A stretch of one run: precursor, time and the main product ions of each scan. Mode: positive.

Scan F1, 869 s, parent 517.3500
281.047 83
195.064 79
121.843 100

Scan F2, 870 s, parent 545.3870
460.305 73
297.035 64
251.207 100

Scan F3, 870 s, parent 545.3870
517.295 48
457.231 43
456.288 45
414.248 90
363.157 55
261.191 48
256.109 62
255.098 57
193.032 59
164.938 100

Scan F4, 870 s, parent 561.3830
516.294 46
449.149 46
439.822 44
439.801 90
291.120 66
282.056 93
251.132 100
243.095 51

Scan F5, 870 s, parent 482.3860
442.301 18
441.319 20
441.297 100
368.149 9
343.089 9
315.171 7
200.199 11
151.099 7
133.086 28
119.044 6

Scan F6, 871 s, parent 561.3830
558.834 69
439.802 92
437.666 77
351.305 100
284.890 77
280.108 81
235.121 73
215.136 69

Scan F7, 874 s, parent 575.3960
392.275 56
317.278 100
218.036 56
175.032 53
133.088 86

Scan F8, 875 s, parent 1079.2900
1075.029 62
1058.185 65
903.840 91
824.527 62
777.684 100
639.455 56
584.355 74
521.150 53
486.129 56
253.150 91

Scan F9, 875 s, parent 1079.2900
1071.105 46
1057.731 21
942.753 29
887.951 28
819.627 25
452.883 100
450.121 29
382.346 24
293.186 21

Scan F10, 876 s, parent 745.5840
637.533 100
464.347 85

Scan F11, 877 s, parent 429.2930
415.116 100
412.241 100
262.127 100
261.129 88
245.954 75

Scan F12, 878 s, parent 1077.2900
1066.246 56
1035.942 100
1013.996 63
580.098 48
505.095 44
495.131 46
374.100 63
373.103 46
372.115 54
359.066 79

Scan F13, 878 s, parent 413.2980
413.298 100
373.125 33
285.185 51
261.162 35
198.993 31
187.031 45

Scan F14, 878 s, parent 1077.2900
856.917 20
820.252 22
798.606 22
729.505 22
585.544 22
505.134 17
449.115 21
432.078 22
430.114 100
415.206 17

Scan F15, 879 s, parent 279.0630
202.052 11
201.047 100

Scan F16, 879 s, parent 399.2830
399.279 100
381.207 48
315.178 52
315.145 52
248.051 58
221.199 71
218.100 48
213.065 52
192.102 85
138.030 50

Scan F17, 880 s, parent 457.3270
450.438 74
328.043 62
277.162 65
243.175 65
217.119 53
217.070 59
213.077 100
176.157 59
159.004 53
135.079 74

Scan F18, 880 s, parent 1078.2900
916.872 100
871.540 17
785.687 20
707.072 15
634.961 19
432.095 15
375.104 18
357.060 20
297.140 16
281.059 30

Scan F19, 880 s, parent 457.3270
357.153 81
298.092 78
275.135 50
201.822 100
143.082 50
74.097 50

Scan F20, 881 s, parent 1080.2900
973.589 100
875.053 86
292.014 95

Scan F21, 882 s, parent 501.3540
444.198 24
397.831 18
295.184 100
285.117 36
277.164 35
183.049 19
147.002 25
135.085 31

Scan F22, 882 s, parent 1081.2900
795.880 32
722.117 100
711.877 65
327.167 40
315.075 25

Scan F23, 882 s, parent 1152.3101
978.458 100
871.540 56
778.165 44
775.946 49
524.143 59
505.113 54
355.080 44

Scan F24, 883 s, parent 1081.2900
925.834 59
845.123 56
629.281 100
590.850 71
402.109 71

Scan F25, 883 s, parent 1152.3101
1121.550 49
1093.214 62
1017.857 51
1008.383 59
943.974 49
874.275 46
608.839 49
579.119 46
524.902 100
100.110 51

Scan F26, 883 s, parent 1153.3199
1068.867 100
983.881 84
849.512 88
371.127 84
269.128 76

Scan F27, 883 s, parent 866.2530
866.243 100
844.289 11
665.827 23
653.265 11
484.948 14
183.099 13
124.091 11

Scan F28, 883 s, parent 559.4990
458.857 64
283.116 71
249.142 71
248.091 75
205.121 100

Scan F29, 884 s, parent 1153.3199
1086.998 100
1000.318 72
954.774 56
868.504 67
808.879 53
710.691 56
483.085 50
419.175 50

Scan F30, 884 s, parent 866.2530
866.248 100
592.497 11
342.349 10

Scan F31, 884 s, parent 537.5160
310.310 11
300.309 16
299.317 14
299.303 35
283.282 16
282.301 12
282.279 100
282.258 14
281.306 16
281.294 17

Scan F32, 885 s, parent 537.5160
300.319 11
299.307 25
283.285 11
282.322 5
282.282 100
281.296 29
254.247 5

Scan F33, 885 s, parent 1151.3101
1151.303 100
1141.990 5
1035.682 9
447.105 8

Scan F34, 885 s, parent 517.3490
517.350 100
478.303 12
330.170 16
324.979 14
267.034 30

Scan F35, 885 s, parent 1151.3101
1151.322 100
1134.948 19
1124.740 22
1055.309 24
931.132 20
894.516 19
724.166 43
628.734 18
446.117 19
201.072 22

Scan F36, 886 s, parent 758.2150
504.102 21
503.115 17
503.096 13
430.095 22
429.093 41
355.072 24
282.052 30
281.065 39
281.053 100
221.084 25

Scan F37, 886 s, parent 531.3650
515.339 82
459.293 82
373.121 68
363.175 100
361.141 68
345.117 68
192.108 64

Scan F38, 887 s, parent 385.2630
385.258 100
326.958 72
239.133 69
218.109 62
203.024 66

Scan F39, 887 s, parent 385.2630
340.351 40
331.183 100
322.255 47
290.106 53
257.143 80
240.105 58
215.027 53
179.108 49

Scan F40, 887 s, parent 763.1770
763.176 100
681.003 15
677.976 11
651.150 14
534.404 13
434.098 15
371.131 10
283.053 12
259.060 13
221.086 10

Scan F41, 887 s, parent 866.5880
866.596 100
796.117 4
751.005 11
711.714 6
589.822 5
574.161 5
493.332 4
425.299 4
188.103 4
115.080 6

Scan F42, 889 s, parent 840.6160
736.284 80
341.203 54
289.134 49
283.181 49
241.081 46
237.157 100

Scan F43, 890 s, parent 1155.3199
904.836 58
818.746 100
732.069 65
699.719 81
684.436 94
447.122 58

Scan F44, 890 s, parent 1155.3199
1020.060 51
928.995 38
890.646 100
874.977 64
871.081 96
864.903 45
835.025 60
732.064 47
554.169 38
377.151 36

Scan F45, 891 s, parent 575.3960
575.399 100
491.340 20
433.090 9
383.168 9
213.033 11
141.131 8

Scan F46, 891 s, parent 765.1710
765.163 100
701.029 4
691.588 5
691.131 7
679.941 4
646.828 4
598.378 4
519.187 8
432.074 4
369.383 10

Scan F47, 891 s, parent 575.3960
575.402 100
341.660 5
298.158 7
255.028 6
195.137 14
161.941 5

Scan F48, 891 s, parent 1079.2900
1079.289 100
855.926 33
798.540 12
675.835 11

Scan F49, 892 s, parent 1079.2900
1065.216 56
1038.970 27
1035.161 27
997.906 100
950.095 37
935.936 39
775.646 31
670.093 59
374.097 31
265.876 35

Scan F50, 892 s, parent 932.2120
932.214 100
850.981 4
537.242 4
369.229 7
272.208 8
186.125 5

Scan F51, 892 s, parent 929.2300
929.226 100
893.753 2
886.638 2
816.732 1
742.614 2
681.333 1
658.658 3
522.157 2
344.984 1
325.028 3

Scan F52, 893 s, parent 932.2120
932.225 100
914.495 2
852.785 2
840.561 3
830.746 3
763.470 3
715.455 5
708.464 3
442.936 4

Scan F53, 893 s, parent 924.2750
446.129 16
445.133 38
445.115 32
431.097 14
430.101 21
429.088 100
372.099 15
371.099 95
355.072 86
281.052 27

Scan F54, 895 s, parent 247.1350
207.035 23
148.086 14
125.091 12
124.086 100

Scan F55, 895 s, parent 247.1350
207.034 11
201.040 5
148.085 19
125.091 9
125.083 5
124.093 79
124.085 100
107.064 5
83.060 5
77.036 4

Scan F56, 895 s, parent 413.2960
395.331 77
325.323 70
317.215 83
313.138 63
248.143 80
223.142 87
217.107 70
213.984 73
165.057 100
107.965 93

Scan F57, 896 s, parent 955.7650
955.757 100
941.515 1
906.279 1
874.835 1
739.011 1
657.519 1
614.566 1
550.952 1
401.935 1
322.910 1

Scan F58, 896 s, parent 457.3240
410.286 64
328.069 100
223.145 85
135.080 55

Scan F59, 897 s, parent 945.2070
945.200 100
941.732 5
911.839 4
807.122 4
744.589 5
743.716 4
685.859 5
576.780 4
258.160 4
244.763 5

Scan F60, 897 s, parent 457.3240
447.507 94
423.223 76
299.082 56
293.156 100

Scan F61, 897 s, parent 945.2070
945.206 100
899.721 2
858.245 2
846.893 3
773.073 3
765.491 2
647.140 2
624.971 3
608.933 3
207.105 4

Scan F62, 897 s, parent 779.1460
738.931 46
594.987 46
512.456 100
356.024 92
243.936 51
219.171 69

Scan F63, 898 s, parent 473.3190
446.240 43
440.120 57
421.453 60
401.258 60
339.011 100
331.016 67
329.162 62
241.007 48
159.005 43

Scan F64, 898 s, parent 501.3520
460.190 75
340.999 71
305.149 68
297.216 68
295.178 68
278.159 71
243.163 75
203.026 96
187.071 64
173.058 100

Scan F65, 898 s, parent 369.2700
328.981 40
328.908 78
327.975 40
324.090 44
263.166 42
251.131 100
217.086 52
194.041 72
137.058 40
125.020 50

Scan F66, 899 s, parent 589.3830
578.124 60
549.467 54
544.271 100
515.253 51
347.203 66
251.033 74
89.056 74

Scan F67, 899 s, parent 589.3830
532.276 100
478.267 95
377.206 100
156.069 95
121.068 95
116.043 100
80.025 95

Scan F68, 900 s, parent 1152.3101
1085.041 100
1070.949 60
940.052 73
906.852 67
790.862 60
733.482 63
356.054 63
341.277 87
161.050 80

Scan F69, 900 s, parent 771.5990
771.605 100
731.035 6
574.385 5
553.718 5
489.354 5
461.214 5
353.295 5
218.010 6

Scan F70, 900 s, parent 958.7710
958.769 100
853.614 19
771.658 4
387.219 5

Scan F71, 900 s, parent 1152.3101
836.916 70
814.725 100
758.723 70
750.709 67
729.598 67
639.066 73
617.910 70
579.090 67
410.084 67
357.074 80

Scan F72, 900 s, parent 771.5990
771.608 100
764.800 4
711.490 4
600.524 8
568.782 5
442.320 4
388.219 5
379.251 4
231.065 5
106.950 4

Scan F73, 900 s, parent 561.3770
561.385 100
521.911 13
521.430 9
430.255 7
419.283 7
381.210 7
331.145 7
278.231 6
190.060 6
137.056 9

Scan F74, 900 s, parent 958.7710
958.772 100
876.880 4
870.008 4
786.714 4
737.151 4
287.161 7
177.095 4

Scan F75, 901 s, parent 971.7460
971.737 100
925.718 6
861.092 6
853.576 6
839.558 10
769.577 7
693.492 6
592.164 11
582.008 6
249.798 6

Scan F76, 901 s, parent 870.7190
870.717 100
713.473 9
532.939 19
416.073 11
356.011 10
292.207 10
157.121 9

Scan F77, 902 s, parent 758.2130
758.217 19
504.107 25
503.107 54
430.083 10
429.089 43
355.069 21
341.017 14
282.054 20
281.050 100
221.084 15

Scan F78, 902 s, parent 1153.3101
998.341 40
866.941 50
818.065 42
729.959 50
604.479 40
507.124 94
388.925 38
175.141 100

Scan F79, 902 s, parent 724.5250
724.529 100
716.615 4
712.757 6
685.402 4
542.244 4
427.230 6
354.238 4
222.081 4
97.097 6

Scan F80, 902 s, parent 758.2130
758.223 18
504.113 14
503.109 40
429.094 33
429.079 19
355.071 20
341.018 16
282.050 11
281.051 100
221.085 14

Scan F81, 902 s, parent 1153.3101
1136.575 32
1065.615 33
1014.923 75
805.492 63
707.337 100
389.189 32

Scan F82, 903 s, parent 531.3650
504.286 81
217.049 96
198.996 93
198.176 100

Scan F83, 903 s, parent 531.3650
405.324 50
309.993 32
305.214 100
301.138 26
289.129 24
217.090 33
175.073 38

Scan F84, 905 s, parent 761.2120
761.218 46
506.105 27
505.109 52
432.095 28
431.091 37
430.099 37
359.064 25
283.051 43
282.049 22
281.049 100

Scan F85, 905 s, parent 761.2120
761.201 32
507.114 29
506.112 59
505.111 28
430.088 24
358.065 28
284.048 30
283.061 26
283.048 100
281.044 54

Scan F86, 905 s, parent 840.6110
840.615 100
824.295 9
807.353 4
746.509 4
677.679 4
625.263 5
535.074 4
534.982 5
217.082 5

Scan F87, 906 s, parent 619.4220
380.899 81
377.383 100
315.154 69
229.124 69

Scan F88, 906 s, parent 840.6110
813.529 91
795.527 61
741.912 100
635.304 73
538.022 67
461.296 67
361.210 64
321.139 61
277.148 97
273.098 73

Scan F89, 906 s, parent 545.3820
499.271 37
491.253 41
472.292 51
460.361 86
455.314 100
454.269 35
267.063 74
255.101 51
235.124 43

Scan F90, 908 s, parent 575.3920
487.331 86
460.100 100
447.309 95

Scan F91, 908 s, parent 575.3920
529.429 83
406.062 100
367.209 87
226.116 78
134.999 78
133.090 78
107.967 87

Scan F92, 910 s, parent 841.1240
841.124 100
756.940 6
755.862 5
689.310 11
647.946 5
577.513 5
342.265 5
339.219 5
291.009 4
243.943 4

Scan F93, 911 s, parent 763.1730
763.175 100
503.114 8
432.084 8
420.033 8
297.092 11
283.235 10
283.038 8
281.202 8
223.080 15
221.091 9

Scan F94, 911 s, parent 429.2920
414.117 55
326.974 75
305.154 52
297.086 55
260.967 97
159.075 50
145.100 85
133.983 50
87.042 52
74.097 100

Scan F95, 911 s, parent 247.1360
148.088 23
125.093 13
124.089 100
120.991 4
107.066 9
83.064 8

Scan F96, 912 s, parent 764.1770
764.179 100
747.188 5
746.233 7
632.761 5
629.266 5
588.266 5
545.389 5
393.240 6
346.100 4
312.335 5

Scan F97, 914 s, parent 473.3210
446.247 100
392.129 68
390.958 87
303.126 65
262.922 58
215.105 68
133.023 65

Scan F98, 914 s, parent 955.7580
955.750 100
922.954 14
841.673 9
824.063 6
720.724 8
626.024 5
307.843 4
272.194 6
237.160 8
59.047 8

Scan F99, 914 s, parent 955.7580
955.753 100
937.963 4
853.067 4
710.502 4
614.375 4
600.975 4
587.402 6
71.086 5

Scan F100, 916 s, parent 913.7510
913.751 100
885.941 6
841.078 9
808.903 5
690.725 5
644.812 8
607.452 7
573.986 6
356.030 6
283.039 7

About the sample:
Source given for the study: cover crops
Preparation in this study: Root exudates analyzed by UPLC coupled to Xevo G2-XS Q-TOF mass spectrometer in fast DDA mode.
Study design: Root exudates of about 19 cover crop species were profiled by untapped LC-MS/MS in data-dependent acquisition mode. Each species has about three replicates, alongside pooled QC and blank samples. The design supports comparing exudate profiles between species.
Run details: material: root exudate
Data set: CoverCrop RootExudates LCMS/MS DDA
Repository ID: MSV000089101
